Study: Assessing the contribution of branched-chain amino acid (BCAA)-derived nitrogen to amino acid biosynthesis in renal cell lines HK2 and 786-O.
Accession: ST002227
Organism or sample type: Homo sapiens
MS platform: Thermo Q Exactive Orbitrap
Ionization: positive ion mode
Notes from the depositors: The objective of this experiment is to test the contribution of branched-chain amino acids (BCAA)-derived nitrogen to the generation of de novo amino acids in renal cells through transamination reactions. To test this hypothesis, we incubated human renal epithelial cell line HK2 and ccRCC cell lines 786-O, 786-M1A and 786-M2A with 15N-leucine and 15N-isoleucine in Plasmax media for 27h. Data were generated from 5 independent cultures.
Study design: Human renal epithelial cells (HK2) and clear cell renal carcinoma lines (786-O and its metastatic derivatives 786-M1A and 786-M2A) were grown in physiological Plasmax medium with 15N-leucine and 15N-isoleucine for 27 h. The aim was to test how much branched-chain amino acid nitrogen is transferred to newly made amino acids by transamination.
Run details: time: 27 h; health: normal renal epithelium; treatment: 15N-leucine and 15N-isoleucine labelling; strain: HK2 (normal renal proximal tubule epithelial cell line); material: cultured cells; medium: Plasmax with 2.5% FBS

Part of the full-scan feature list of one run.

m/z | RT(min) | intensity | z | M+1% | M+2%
93.055 | 13.72 | 1.5e5 | - | - | -
319.897 | 13.72 | 1.0e5 | - | - | -
158.165 | 13.72 | 1.0e5 | - | - | -
712.717 | 13.74 | 6.5e5 | - | - | -
715.639 | 13.74 | 5.2e5 | - | - | -
660.742 | 13.74 | 2.1e5 | - | - | -
217.950 | 13.74 | 1.8e5 | - | - | -
155.046 | 13.74 | 1.5e5 | - | - | -
374.062 | 13.74 | 1.5e5 | - | - | -
503.001 | 13.74 | 1.2e5 | - | - | -
432.067 | 13.74 | 1.1e5 | - | - | -
158.173 | 13.76 | 1.5e5 | - | - | -
88.075 | 13.79 | 9.7e5 | - | - | -
156.076 | 13.79 | 5.4e5 | - | - | -
706.649 | 13.79 | 3.6e5 | - | - | -
617.695 | 13.79 | 1.8e5 | - | - | -
622.314 | 13.81 | 6.0e5 | - | - | -
716.220 | 13.81 | 3.7e5 | - | - | -
92.048 | 13.81 | 2.1e5 | - | - | -
117.091 | 13.81 | 2.0e5 | - | - | -
715.552 | 13.83 | 7.5e5 | - | - | -
715.970 | 13.83 | 5.9e5 | - | - | -
193.143 | 13.83 | 5.1e5 | - | - | -
156.138 | 13.83 | 4.3e5 | - | - | -
133.076 | 13.83 | 3.1e5 | - | - | -
157.028 | 13.83 | 2.2e5 | - | - | -
262.123 | 13.83 | 2.1e5 | - | - | -
712.576 | 13.85 | 5.3e5 | - | - | -
138.079 | 13.85 | 5.0e5 | - | - | -
110.060 | 13.85 | 4.4e5 | - | - | -
220.181 | 13.85 | 3.2e5 | - | - | -
399.143 | 13.85 | 2.7e5 | - | - | -
660.591 | 13.85 | 1.5e5 | - | - | -
101.071 | 13.87 | 1.2e6 | - | - | -
424.100 | 13.87 | 3.7e5 | - | - | -
712.431 | 13.87 | 2.8e5 | - | - | -
119.060 | 13.87 | 1.5e5 | - | - | -
185.128 | 13.89 | 1.0e6 | - | - | -
716.304 | 13.89 | 4.5e5 | - | - | -
250.037 | 13.89 | 3.9e5 | - | - | -
298.186 | 13.89 | 3.9e5 | - | - | -
106.028 | 13.89 | 3.9e5 | - | - | -
664.605 | 13.89 | 3.2e5 | - | - | -
94.065 | 13.91 | 9.7e5 | - | - | -
502.001 | 13.91 | 8.3e5 | - | - | -
93.056 | 13.91 | 7.2e5 | - | - | -
618.567 | 13.91 | 5.8e5 | - | - | -
715.471 | 13.91 | 5.4e5 | - | - | -
484.974 | 13.91 | 5.4e5 | - | - | -
105.074 | 13.91 | 4.2e5 | - | - | -
716.136 | 13.91 | 3.8e5 | - | - | -
715.388 | 13.91 | 3.0e5 | - | - | -
707.360 | 13.91 | 2.5e5 | - | - | -
712.004 | 13.91 | 2.1e5 | - | - | -
122.047 | 13.91 | 1.3e5 | - | - | -
715.888 | 13.93 | 7.1e5 | - | - | -
357.248 | 13.93 | 4.3e5 | - | - | -
661.128 | 13.93 | 2.8e5 | - | - | -
660.667 | 13.93 | 2.8e5 | - | - | -
89.059 | 13.93 | 2.7e5 | - | - | -
179.128 | 13.93 | 2.4e5 | - | - | -
134.117 | 13.95 | 9.8e4 | - | - | -
716.054 | 13.98 | 4.1e5 | - | - | -
712.362 | 13.98 | 3.6e5 | - | - | -
78.033 | 13.98 | 2.5e5 | - | - | -
117.091 | 13.98 | 2.4e5 | - | - | -
712.148 | 13.98 | 2.2e5 | - | - | -
621.566 | 14.00 | 5.5e5 | - | - | -
137.039 | 14.00 | 3.3e5 | - | - | -
618.195 | 14.00 | 3.0e5 | - | - | -
617.819 | 14.00 | 2.8e5 | 2 | 94 | -
598.066 | 14.00 | 2.6e5 | - | - | -
87.044 | 14.00 | 2.1e5 | - | - | -
394.351 | 14.00 | 2.0e5 | - | - | -
148.060 | 14.00 | 2.0e5 | - | - | -
714.555 | 14.00 | 1.9e5 | - | - | -
109.101 | 14.00 | 1.9e5 | - | - | -
717.551 | 14.00 | 1.8e5 | - | - | -
137.113 | 14.04 | 9.5e5 | - | - | -
715.804 | 14.04 | 4.4e5 | - | - | -
141.091 | 14.04 | 1.9e5 | - | - | -
215.125 | 14.04 | 1.6e5 | - | - | -
715.721 | 14.06 | 6.1e5 | - | - | -
622.065 | 14.06 | 3.7e5 | - | - | -
706.793 | 14.06 | 2.8e5 | - | - | -
707.077 | 14.06 | 2.7e5 | - | - | -
262.123 | 14.06 | 2.2e5 | - | - | -
125.071 | 14.06 | 1.8e5 | - | - | -
158.173 | 14.06 | 1.5e5 | - | - | -
157.097 | 14.06 | 1.4e5 | - | - | -
151.111 | 14.06 | 1.3e5 | - | - | -
712.930 | 14.06 | 1.3e5 | - | - | -
716.301 | 14.06 | 1.2e5 | - | - | -
202.180 | 14.08 | 2.4e5 | - | - | -
660.896 | 14.08 | 1.9e5 | - | - | -
98.984 | 14.10 | 7.9e5 | - | - | -
621.816 | 14.10 | 4.1e5 | - | - | -
619.069 | 14.10 | 2.2e5 | - | - | -
706.507 | 14.10 | 1.7e5 | - | - | -
619.193 | 14.10 | 1.7e5 | - | - | -
104.107 | 14.10 | 1.4e5 | - | - | -
611.182 | 14.10 | 1.3e5 | - | - | -
116.107 | 14.10 | 1.2e5 | - | - | -
260.010 | 14.12 | 1.3e5 | - | - | -
173.092 | 14.12 | 1.2e5 | - | - | -
306.180 | 14.12 | 1.1e5 | - | - | -
247.166 | 14.12 | 1.0e5 | - | - | -
133.097 | 14.14 | 1.2e6 | - | - | -
706.364 | 14.14 | 2.1e5 | - | - | -
660.742 | 14.14 | 1.7e5 | - | - | -
482.403 | 14.14 | 1.5e5 | - | - | -
341.879 | 14.14 | 1.2e5 | - | - | -
164.930 | 14.17 | 3.5e5 | - | - | -
217.950 | 14.17 | 1.7e5 | - | - | -
712.218 | 14.17 | 1.6e5 | 2 | 124 | -
424.362 | 14.17 | 1.2e5 | - | - | -
660.512 | 14.17 | 1.0e5 | - | - | -
610.182 | 14.19 | 1.7e5 | - | - | -
380.336 | 14.19 | 1.0e5 | - | - | -
319.897 | 14.19 | 1.0e5 | - | - | -
239.931 | 14.21 | 1.6e5 | - | - | -
284.888 | 14.21 | 1.5e5 | - | - | -
164.128 | 14.21 | 1.1e5 | - | - | -
243.157 | 14.23 | 3.0e5 | - | - | -
715.637 | 14.23 | 3.0e5 | - | - | -
715.470 | 14.23 | 2.8e5 | - | - | -
235.153 | 14.23 | 1.2e5 | - | - | -
622.314 | 14.25 | 2.7e5 | - | - | -
618.819 | 14.25 | 2.6e5 | - | - | -
618.071 | 14.27 | 2.6e5 | - | - | -
115.086 | 14.30 | 1.2e6 | 1 | 6 | -
344.184 | 14.30 | 9.9e4 | - | - | -
354.284 | 14.30 | 9.6e4 | - | - | -
134.094 | 14.32 | 7.4e5 | - | - | -
117.067 | 14.32 | 2.8e5 | - | - | -
715.221 | 14.32 | 1.3e5 | - | - | -
570.456 | 14.32 | 9.9e4 | - | - | -
706.507 | 14.34 | 1.7e5 | - | - | -
139.050 | 14.34 | 1.5e5 | - | - | -
137.059 | 14.36 | 7.3e5 | - | - | -
172.133 | 14.36 | 1.3e5 | - | - | -
660.667 | 14.36 | 1.2e5 | - | - | -
255.097 | 14.41 | 3.5e5 | - | - | -
483.990 | 14.41 | 3.2e5 | - | - | -
706.223 | 14.41 | 2.1e5 | - | - | -
388.226 | 14.41 | 1.8e5 | - | - | -
148.096 | 14.41 | 1.1e5 | - | - | -
706.080 | 14.41 | 1.1e5 | - | - | -
114.055 | 14.41 | 1.1e5 | - | - | -
618.569 | 14.43 | 3.4e5 | - | - | -
189.134 | 14.43 | 2.3e5 | - | - | -
262.143 | 14.43 | 1.4e5 | - | - | -
198.185 | 14.43 | 1.2e5 | - | - | -
97.039 | 14.43 | 1.0e5 | - | - | -
98.984 | 14.45 | 8.6e5 | - | - | -
112.050 | 14.45 | 5.7e5 | - | - | -
221.138 | 14.45 | 1.0e5 | - | - | -
125.107 | 14.47 | 1.5e5 | - | - | -
88.050 | 14.47 | 1.0e5 | - | - | -
158.117 | 14.47 | 9.8e4 | - | - | -
175.144 | 14.51 | 2.4e5 | - | - | -
151.032 | 14.51 | 1.6e5 | - | - | -
170.096 | 14.51 | 9.8e4 | - | - | -
392.286 | 14.56 | 1.2e5 | - | - | -
706.934 | 14.63 | 1.5e5 | - | - | -
212.126 | 14.63 | 1.2e5 | - | - | -
216.066 | 14.65 | 7.3e5 | 1 | 12 | -
212.105 | 14.65 | 1.7e5 | - | - | -
139.050 | 14.65 | 1.5e5 | - | - | -
142.086 | 14.65 | 1.0e5 | - | - | -
323.072 | 14.67 | 7.9e5 | 1 | 14 | -
193.094 | 14.67 | 1.9e5 | - | - | -
212.103 | 14.67 | 1.5e5 | - | - | -
283.164 | 14.67 | 1.2e5 | - | - | -
115.075 | 14.67 | 1.1e5 | - | - | -
302.146 | 14.67 | 1.1e5 | - | - | -
344.058 | 14.69 | 1.1e6 | - | - | -
304.065 | 14.69 | 4.1e5 | - | - | -
555.145 | 14.69 | 3.4e5 | 1 | 22 | -
212.084 | 14.69 | 2.2e5 | - | - | -
214.098 | 14.69 | 2.2e5 | - | - | -
275.103 | 14.69 | 2.1e5 | - | - | -
260.221 | 14.69 | 1.6e5 | - | - | -
277.094 | 14.69 | 1.6e5 | - | - | -
619.068 | 14.69 | 1.3e5 | - | - | -
276.071 | 14.69 | 1.2e5 | - | - | -
132.102 | 14.69 | 1.2e5 | - | - | -
193.133 | 14.69 | 1.1e5 | - | - | -
174.112 | 14.69 | 1.0e5 | - | - | -
261.120 | 14.71 | 1.1e6 | - | - | -
218.110 | 14.71 | 1.2e5 | - | - | -
345.054 | 14.71 | 1.1e5 | - | - | -
315.157 | 14.71 | 1.0e5 | - | - | -
142.122 | 14.73 | 1.8e5 | - | - | -
118.086 | 14.73 | 1.4e5 | - | - | -
366.039 | 14.73 | 1.2e5 | - | - | -
123.594 | 14.73 | 9.8e4 | - | - | -
98.984 | 14.75 | 8.4e5 | - | - | -
707.363 | 14.75 | 1.4e5 | - | - | -
122.081 | 14.78 | 2.3e5 | - | - | -
